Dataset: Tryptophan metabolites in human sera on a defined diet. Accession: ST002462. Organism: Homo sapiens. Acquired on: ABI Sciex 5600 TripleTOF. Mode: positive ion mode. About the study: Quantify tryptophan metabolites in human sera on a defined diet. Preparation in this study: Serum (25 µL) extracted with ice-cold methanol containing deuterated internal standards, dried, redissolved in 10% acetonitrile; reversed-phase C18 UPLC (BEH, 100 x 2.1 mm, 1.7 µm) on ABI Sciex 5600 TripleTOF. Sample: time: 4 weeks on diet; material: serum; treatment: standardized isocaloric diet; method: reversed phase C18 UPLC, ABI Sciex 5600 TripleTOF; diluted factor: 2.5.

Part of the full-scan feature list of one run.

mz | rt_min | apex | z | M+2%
236.192 | 16.14 | 1.4e2 | - | -
475.430 | 16.14 | 1.4e2 | - | -
371.860 | 16.14 | 1.3e2 | - | -
436.392 | 16.14 | 1.2e2 | - | -
367.345 | 16.14 | 1.2e2 | - | -
319.231 | 16.14 | 1.2e2 | - | -
409.336 | 16.14 | 1.1e2 | - | -
133.112 | 16.14 | 8.8e1 | - | -
147.130 | 16.14 | 8.2e1 | - | -
311.183 | 16.14 | 6.8e1 | - | -
279.122 | 16.14 | 6.1e1 | - | -
267.296 | 16.14 | 5.9e1 | - | -
295.257 | 16.14 | 5.5e1 | - | -
449.414 | 16.18 | 3.3e2 | - | -
335.162 | 16.18 | 2.3e2 | - | -
493.371 | 16.18 | 1.6e2 | - | -
173.095 | 16.18 | 1.6e2 | - | -
293.315 | 16.18 | 1.5e2 | - | -
397.799 | 16.18 | 1.3e2 | - | -
435.362 | 16.18 | 9.8e1 | - | -
155.121 | 16.18 | 7.0e1 | - | -
349.327 | 16.18 | 6.9e1 | - | -
97.961 | 16.18 | 4.7e1 | - | -
429.421 | 16.22 | 4.3e2 | - | -
240.221 | 16.22 | 4.0e2 | - | -
378.368 | 16.22 | 2.6e2 | - | -
239.261 | 16.22 | 2.3e2 | - | -
349.224 | 16.22 | 2.2e2 | - | -
300.178 | 16.22 | 2.1e2 | - | -
182.173 | 16.22 | 2.0e2 | - | -
207.195 | 16.22 | 1.8e2 | - | -
403.816 | 16.22 | 1.8e2 | - | -
453.376 | 16.22 | 1.6e2 | - | -
196.187 | 16.22 | 1.5e2 | - | -
199.114 | 16.22 | 1.4e2 | - | -
406.887 | 16.22 | 1.4e2 | - | -
189.182 | 16.22 | 1.4e2 | - | -
167.157 | 16.22 | 1.3e2 | - | -
235.192 | 16.22 | 1.2e2 | - | -
277.247 | 16.22 | 1.2e2 | - | -
262.281 | 16.22 | 1.2e2 | - | -
355.829 | 16.22 | 1.2e2 | - | -
362.332 | 16.22 | 9.8e1 | - | -
275.192 | 16.22 | 9.7e1 | - | -
107.094 | 16.22 | 8.3e1 | - | -
250.203 | 16.25 | 7.0e2 | - | -
198.205 | 16.25 | 4.7e2 | - | -
211.191 | 16.25 | 4.4e2 | - | -
193.177 | 16.25 | 3.4e2 | - | -
334.308 | 16.25 | 3.1e2 | - | -
175.165 | 16.25 | 2.7e2 | - | -
142.135 | 16.25 | 2.1e2 | - | -
163.163 | 16.25 | 2.0e2 | - | -
352.361 | 16.25 | 1.8e2 | - | -
123.108 | 16.25 | 1.6e2 | - | -
475.358 | 16.25 | 1.2e2 | - | -
361.315 | 16.25 | 1.1e2 | - | -
405.378 | 16.25 | 1.1e2 | - | -
305.275 | 16.25 | 9.6e1 | - | -
280.191 | 16.25 | 7.6e1 | - | -
103.964 | 16.25 | 7.2e1 | - | -
220.203 | 16.25 | 7.0e1 | - | -
350.290 | 16.25 | 6.7e1 | - | -
431.403 | 16.29 | 2.4e2 | - | -
471.398 | 16.29 | 1.9e2 | - | -
404.405 | 16.29 | 1.6e2 | - | -
389.303 | 16.29 | 9.6e1 | - | -
336.167 | 16.29 | 9.2e1 | - | -
283.207 | 16.29 | 7.9e1 | - | -
203.200 | 16.29 | 6.3e1 | - | -
214.201 | 16.33 | 2.4e2 | - | -
247.268 | 16.33 | 1.1e2 | - | -
315.294 | 16.33 | 7.5e1 | - | -
265.280 | 16.37 | 5.5e2 | 1 | -
488.539 | 16.37 | 3.2e2 | - | -
485.366 | 16.37 | 1.5e2 | - | -
273.197 | 16.37 | 1.1e2 | - | -
445.418 | 16.37 | 1.0e2 | - | -
416.833 | 16.37 | 8.5e1 | - | -
422.813 | 16.37 | 6.4e1 | - | -
257.273 | 16.37 | 6.4e1 | - | -
270.309 | 16.37 | 5.9e1 | - | -
343.324 | 16.41 | 5.0e2 | - | -
333.314 | 16.41 | 2.0e2 | - | -
313.272 | 16.41 | 1.7e2 | - | -
299.292 | 16.41 | 1.4e2 | - | -
313.179 | 16.41 | 1.3e2 | - | -
395.408 | 16.41 | 1.1e2 | - | -
448.401 | 16.41 | 9.8e1 | - | -
100.964 | 16.41 | 7.9e1 | - | -
53.847 | 16.41 | 7.5e1 | - | -
406.833 | 16.41 | 6.6e1 | - | -
115.974 | 16.41 | 5.1e1 | - | -
355.324 | 16.45 | 8.5e2 | - | -
435.444 | 16.45 | 5.1e2 | 1 | -
377.307 | 16.45 | 3.1e2 | - | -
415.323 | 16.45 | 2.1e2 | - | -
165.143 | 16.48 | 8.7e2 | - | -
340.323 | 16.48 | 7.3e2 | - | -
403.399 | 16.48 | 5.9e2 | - | -
170.170 | 16.48 | 5.8e2 | - | -
153.141 | 16.48 | 3.6e2 | - | -
375.331 | 16.48 | 2.7e2 | - | -
121.111 | 16.48 | 2.7e2 | - | -
81.075 | 16.48 | 2.0e2 | - | -
91.061 | 16.48 | 1.9e2 | - | -
137.145 | 16.48 | 1.6e2 | - | -
379.358 | 16.48 | 1.4e2 | - | -
416.333 | 16.48 | 1.3e2 | - | -
151.126 | 16.48 | 8.3e1 | - | -
301.171 | 16.48 | 7.9e1 | - | -
352.396 | 16.48 | 7.7e1 | - | -
213.132 | 16.48 | 6.5e1 | - | -
391.825 | 16.48 | 5.6e1 | - | -
405.339 | 16.48 | 4.5e1 | - | -
435.321 | 16.52 | 6.8e2 | - | -
242.236 | 16.52 | 3.2e2 | - | -
268.292 | 16.52 | 3.1e2 | - | -
383.339 | 16.52 | 1.5e2 | - | -
437.409 | 16.52 | 5.8e1 | - | -
419.399 | 16.52 | 5.4e1 | - | -
364.798 | 16.56 | 1.3e2 | - | -
371.269 | 16.56 | 1.1e2 | - | -
393.374 | 16.56 | 8.4e1 | - | -
250.204 | 16.60 | 5.6e2 | - | -
465.433 | 16.60 | 2.8e2 | - | -
421.403 | 16.60 | 2.0e2 | - | -
436.329 | 16.60 | 1.9e2 | - | -
438.430 | 16.60 | 1.3e2 | - | -
225.208 | 16.60 | 7.8e1 | - | -
409.429 | 16.60 | 7.5e1 | - | -
279.124 | 16.60 | 6.4e1 | - | -
211.190 | 16.64 | 4.3e2 | - | -
261.249 | 16.64 | 4.1e2 | - | -
193.178 | 16.64 | 3.1e2 | - | -
444.390 | 16.64 | 2.3e2 | - | -
163.164 | 16.64 | 1.8e2 | - | -
311.290 | 16.64 | 1.7e2 | - | -
223.191 | 16.64 | 1.6e2 | - | -
181.175 | 16.64 | 1.5e2 | - | -
84.965 | 16.64 | 7.6e1 | - | -
158.977 | 16.64 | 5.1e1 | - | -
499.381 | 16.68 | 5.9e2 | - | -
375.331 | 16.68 | 4.5e2 | - | -
394.346 | 16.68 | 3.5e2 | - | -
433.345 | 16.68 | 1.9e2 | - | -
357.186 | 16.68 | 1.8e2 | - | -
283.204 | 16.68 | 1.4e2 | - | -
358.339 | 16.68 | 1.1e2 | - | -
373.318 | 16.68 | 9.3e1 | - | -
442.352 | 16.68 | 8.9e1 | - | -
336.167 | 16.68 | 8.3e1 | - | -
123.091 | 16.68 | 4.4e1 | - | -
257.201 | 16.71 | 7.6e2 | 1 | -
469.443 | 16.71 | 5.9e2 | 1 | -
214.201 | 16.71 | 5.4e2 | - | -
491.426 | 16.71 | 4.0e2 | - | -
427.296 | 16.71 | 2.7e2 | - | -
227.223 | 16.71 | 2.7e2 | - | -
467.425 | 16.71 | 2.2e2 | - | -
400.318 | 16.71 | 1.3e2 | - | -
171.118 | 16.71 | 9.9e1 | - | -
90.513 | 16.71 | 6.3e1 | - | -
51.013 | 16.71 | 5.4e1 | - | -
350.334 | 16.75 | 8.5e2 | 2 | -
371.359 | 16.75 | 7.2e2 | - | -
261.174 | 16.75 | 6.1e2 | - | -
482.460 | 16.75 | 5.6e2 | 1 | -
337.204 | 16.75 | 5.3e2 | - | -
336.363 | 16.75 | 5.0e2 | - | -
479.389 | 16.75 | 4.7e2 | - | -
281.276 | 16.75 | 4.5e2 | - | -
475.435 | 16.75 | 4.2e2 | - | -
236.189 | 16.75 | 3.9e2 | - | -
364.298 | 16.75 | 3.5e2 | - | -
403.323 | 16.75 | 3.3e2 | - | -
352.357 | 16.75 | 3.1e2 | - | -
449.411 | 16.75 | 3.1e2 | - | -
496.390 | 16.75 | 3.1e2 | - | -
262.282 | 16.75 | 3.0e2 | - | -
429.421 | 16.75 | 2.9e2 | - | -
259.219 | 16.75 | 2.9e2 | - | -
343.826 | 16.75 | 2.6e2 | - | -
305.190 | 16.75 | 2.6e2 | - | -
406.386 | 16.75 | 2.5e2 | - | -
321.349 | 16.75 | 2.5e2 | - | -
341.133 | 16.75 | 2.4e2 | - | -
481.368 | 16.75 | 2.3e2 | - | -
451.219 | 16.75 | 2.2e2 | - | -
355.827 | 16.75 | 2.2e2 | - | -
310.348 | 16.75 | 2.1e2 | - | -
367.338 | 16.75 | 1.9e2 | - | -
457.405 | 16.75 | 1.9e2 | - | -
391.880 | 16.75 | 1.8e2 | - | -
450.420 | 16.75 | 1.7e2 | - | -
300.176 | 16.75 | 1.6e2 | - | -
461.375 | 16.75 | 1.6e2 | - | -
205.107 | 16.75 | 1.6e2 | - | -
405.376 | 16.75 | 1.5e2 | - | -
391.375 | 16.75 | 1.3e2 | - | -
405.413 | 16.75 | 1.2e2 | - | -
365.841 | 16.75 | 1.1e2 | - | -
195.157 | 16.75 | 1.1e2 | - | -
297.273 | 16.75 | 1.0e2 | - | -
359.333 | 16.75 | 9.9e1 | - | -
303.252 | 16.75 | 9.7e1 | - | -
339.200 | 16.75 | 9.6e1 | - | -
235.194 | 16.75 | 9.1e1 | - | -
384.819 | 16.75 | 8.8e1 | - | -
353.340 | 16.75 | 8.4e1 | - | -
432.405 | 16.75 | 7.8e1 | - | -
407.396 | 16.79 | 2.5e2 | - | -
349.221 | 16.79 | 1.3e2 | - | -
384.325 | 16.79 | 1.2e2 | - | -
393.257 | 16.79 | 1.0e2 | - | -
433.414 | 16.83 | 1.0e2 | - | -
340.323 | 16.87 | 2.7e2 | - | -
361.341 | 16.87 | 2.3e2 | - | -
451.427 | 16.87 | 1.4e2 | - | -
372.361 | 16.87 | 1.3e2 | - | -
493.437 | 16.87 | 1.0e2 | - | -
255.260 | 16.87 | 7.5e1 | - | -
409.432 | 16.87 | 7.5e1 | - | -
181.140 | 16.91 | 7.8e2 | - | -
280.192 | 16.91 | 4.6e2 | - | -
153.141 | 16.91 | 4.6e2 | - | -
147.129 | 16.91 | 4.3e2 | - | -
335.310 | 16.91 | 4.1e2 | - | -
135.128 | 16.91 | 3.5e2 | - | -
95.093 | 16.91 | 1.7e2 | - | -
118.096 | 16.91 | 1.4e2 | - | -
295.184 | 16.91 | 1.0e2 | - | -
193.141 | 16.91 | 7.7e1 | - | -
365.341 | 16.94 | 2.3e2 | 1 | 47
235.190 | 16.94 | 4.8e1 | - | -
467.432 | 16.98 | 1.6e2 | - | -
359.337 | 16.98 | 1.3e2 | - | -
481.313 | 16.98 | 1.1e2 | - | -
430.291 | 16.98 | 8.5e1 | - | -
311.330 | 16.98 | 7.9e1 | - | -
482.459 | 16.98 | 5.9e1 | - | -
357.339 | 17.02 | 4.0e2 | - | -
406.882 | 17.02 | 6.6e1 | - | -
99.976 | 17.02 | 6.5e1 | - | -
143.971 | 17.02 | 5.9e1 | - | -
419.298 | 17.02 | 5.8e1 | - | -
103.964 | 17.02 | 5.6e1 | - | -
155.121 | 17.02 | 4.7e1 | - | -
327.114 | 17.02 | 4.1e1 | - | -
436.392 | 17.06 | 5.7e2 | - | -
113.142 | 17.06 | 5.5e2 | 1 | -
429.370 | 17.06 | 5.1e2 | 1 | -
167.050 | 17.06 | 3.4e2 | - | -
355.327 | 17.06 | 3.3e2 | - | -
437.393 | 17.06 | 2.7e2 | - | -
352.360 | 17.06 | 2.1e2 | - | -
491.430 | 17.06 | 1.7e2 | - | -
363.341 | 17.06 | 1.2e2 | - | -
394.340 | 17.06 | 1.2e2 | - | -
374.345 | 17.06 | 1.1e2 | - | -
407.312 | 17.06 | 7.0e1 | - | -
352.255 | 17.10 | 4.0e2 | - | -
305.188 | 17.10 | 2.1e2 | - | -
400.317 | 17.10 | 1.5e2 | - | -
391.820 | 17.10 | 1.3e2 | - | -
236.193 | 17.10 | 9.7e1 | - | -
221.176 | 17.10 | 7.6e1 | - | -
164.159 | 17.10 | 7.5e1 | - | -
445.417 | 17.10 | 6.7e1 | - | -
121.038 | 17.10 | 6.3e1 | - | -
475.398 | 17.10 | 6.0e1 | - | -
226.203 | 17.10 | 5.7e1 | - | -
417.423 | 17.10 | 5.4e1 | - | -
253.206 | 17.10 | 5.3e1 | - | -
96.968 | 17.10 | 5.3e1 | - | -
447.434 | 17.10 | 5.1e1 | - | -
281.197 | 17.10 | 5.0e1 | - | -
355.147 | 17.10 | 4.9e1 | - | -
149.108 | 17.10 | 4.9e1 | - | -
199.188 | 17.10 | 4.8e1 | - | -
432.327 | 17.10 | 4.1e1 | - | -
429.291 | 17.14 | 3.9e2 | - | -
478.379 | 17.14 | 3.8e2 | - | -
410.810 | 17.14 | 2.4e2 | - | -
390.817 | 17.14 | 2.1e2 | - | -
492.405 | 17.14 | 1.9e2 | - | -
309.312 | 17.14 | 1.2e2 | - | -
405.818 | 17.14 | 6.4e1 | - | -
124.097 | 17.17 | 4.2e2 | 1 | -
186.077 | 17.17 | 2.8e2 | - | -
123.109 | 17.17 | 1.4e2 | - | -
339.201 | 17.17 | 1.4e2 | - | -
342.315 | 17.17 | 1.2e2 | - | -
407.797 | 17.17 | 1.2e2 | - | -
405.376 | 17.17 | 1.2e2 | - | -
291.299 | 17.17 | 1.2e2 | - | -
371.860 | 17.17 | 1.1e2 | - | -
425.832 | 17.17 | 1.1e2 | - | -
317.139 | 17.17 | 1.0e2 | - | -
241.278 | 17.17 | 9.2e1 | - | -
332.153 | 17.17 | 7.9e1 | - | -
100.965 | 17.17 | 7.6e1 | - | -
273.196 | 17.17 | 7.2e1 | - | -
455.362 | 17.17 | 6.3e1 | - | -
435.320 | 17.17 | 6.0e1 | - | -
84.966 | 17.17 | 5.2e1 | - | -
84.050 | 17.17 | 4.4e1 | - | -
408.797 | 17.21 | 6.3e1 | - | -
227.224 | 17.21 | 5.1e1 | - | -
257.202 | 17.21 | 5.0e1 | - | -
415.324 | 17.25 | 7.7e2 | - | -
67.033 | 17.25 | 5.1e2 | - | -
375.332 | 17.25 | 4.8e2 | - | -
55.045 | 17.25 | 2.8e2 | - | -
173.095 | 17.25 | 1.3e2 | - | -
293.171 | 17.25 | 1.3e2 | - | -
54.035 | 17.25 | 8.5e1 | - | -
315.210 | 17.25 | 8.0e1 | - | -
215.147 | 17.25 | 5.8e1 | - | -
371.361 | 17.29 | 3.4e2 | - | -
217.126 | 17.29 | 3.1e2 | - | -
412.825 | 17.29 | 2.2e2 | - | -
341.131 | 17.29 | 1.9e2 | - | -
285.153 | 17.29 | 1.9e2 | - | -
411.310 | 17.29 | 1.7e2 | - | -
250.203 | 17.29 | 1.3e2 | - | -
359.333 | 17.29 | 1.2e2 | - | -
115.974 | 17.29 | 1.2e2 | - | -
213.131 | 17.29 | 1.2e2 | - | -
395.305 | 17.29 | 9.8e1 | - | -
171.117 | 17.29 | 9.3e1 | - | -
263.264 | 17.29 | 9.0e1 | - | -
158.977 | 17.29 | 5.2e1 | - | -
158.168 | 17.29 | 4.5e1 | - | -
299.172 | 17.33 | 6.5e2 | 1 | -
315.168 | 17.33 | 6.9e1 | - | -
437.336 | 17.33 | 6.6e1 | - | -
402.819 | 17.33 | 6.6e1 | - | -
396.872 | 17.33 | 5.2e1 | - | -
351.291 | 17.37 | 2.8e2 | - | -
377.346 | 17.37 | 1.7e2 | - | -
341.343 | 17.37 | 8.9e1 | - | -
429.371 | 17.40 | 4.7e2 | - | -
469.365 | 17.40 | 2.9e2 | - | -
395.364 | 17.40 | 1.5e2 | - | -
223.193 | 17.40 | 8.6e1 | - | -
212.222 | 17.44 | 2.6e2 | - | -
226.238 | 17.44 | 2.1e2 | - | -
240.257 | 17.44 | 1.9e2 | - | -
378.367 | 17.44 | 1.7e2 | - | -
170.171 | 17.44 | 1.6e2 | - | -
135.128 | 17.44 | 1.4e2 | - | -
151.161 | 17.44 | 1.3e2 | - | -
482.368 | 17.44 | 1.3e2 | - | -
275.195 | 17.44 | 1.1e2 | - | -
128.119 | 17.44 | 9.7e1 | - | -
450.419 | 17.44 | 8.1e1 | - | -
442.348 | 17.44 | 8.0e1 | - | -
97.108 | 17.44 | 5.6e1 | - | -
363.846 | 17.44 | 4.8e1 | - | -
198.205 | 17.48 | 2.5e2 | - | -
427.293 | 17.48 | 1.2e2 | - | -
264.294 | 17.48 | 9.8e1 | - | -
123.127 | 17.48 | 7.0e1 | - | -
137.144 | 17.48 | 6.7e1 | - | -
121.111 | 17.48 | 6.4e1 | - | -
270.307 | 17.52 | 8.7e2 | - | -
330.288 | 17.52 | 8.5e2 | - | -
373.253 | 17.52 | 3.7e2 | - | -
142.135 | 17.52 | 3.0e2 | - | -
366.273 | 17.52 | 2.7e2 | - | -
156.152 | 17.52 | 1.9e2 | - | -
109.109 | 17.52 | 1.2e2 | - | -
81.075 | 17.52 | 9.1e1 | - | -
219.232 | 17.56 | 2.7e2 | - | -
53.016 | 17.56 | 2.5e2 | - | -
95.092 | 17.56 | 1.6e2 | - | -
177.180 | 17.56 | 9.6e1 | - | -
139.124 | 17.56 | 9.5e1 | - | -
102.099 | 17.56 | 2.7e1 | - | -
370.353 | 17.60 | 2.9e2 | - | -
256.289 | 17.60 | 8.8e1 | - | -
342.818 | 17.60 | 5.1e1 | - | -
67.033 | 17.63 | 4.0e2 | - | -
495.386 | 17.63 | 4.0e2 | - | -
55.044 | 17.63 | 2.4e2 | - | -
80.055 | 17.63 | 2.4e2 | - | -
455.389 | 17.63 | 1.9e2 | - | -
173.095 | 17.63 | 1.1e2 | - | -
220.203 | 17.63 | 6.2e1 | - | -
463.475 | 17.67 | 1.4e2 | - | -
435.395 | 17.67 | 1.3e2 | - | -
497.398 | 17.67 | 9.1e1 | - | -
257.274 | 17.67 | 6.8e1 | - | -
239.114 | 17.67 | 6.3e1 | - | -
68.016 | 17.71 | 6.4e2 | - | -
108.089 | 17.71 | 2.7e2 | - | -
433.380 | 17.71 | 1.3e2 | - | -
405.380 | 17.71 | 1.1e2 | - | -
406.384 | 17.71 | 9.6e1 | - | -
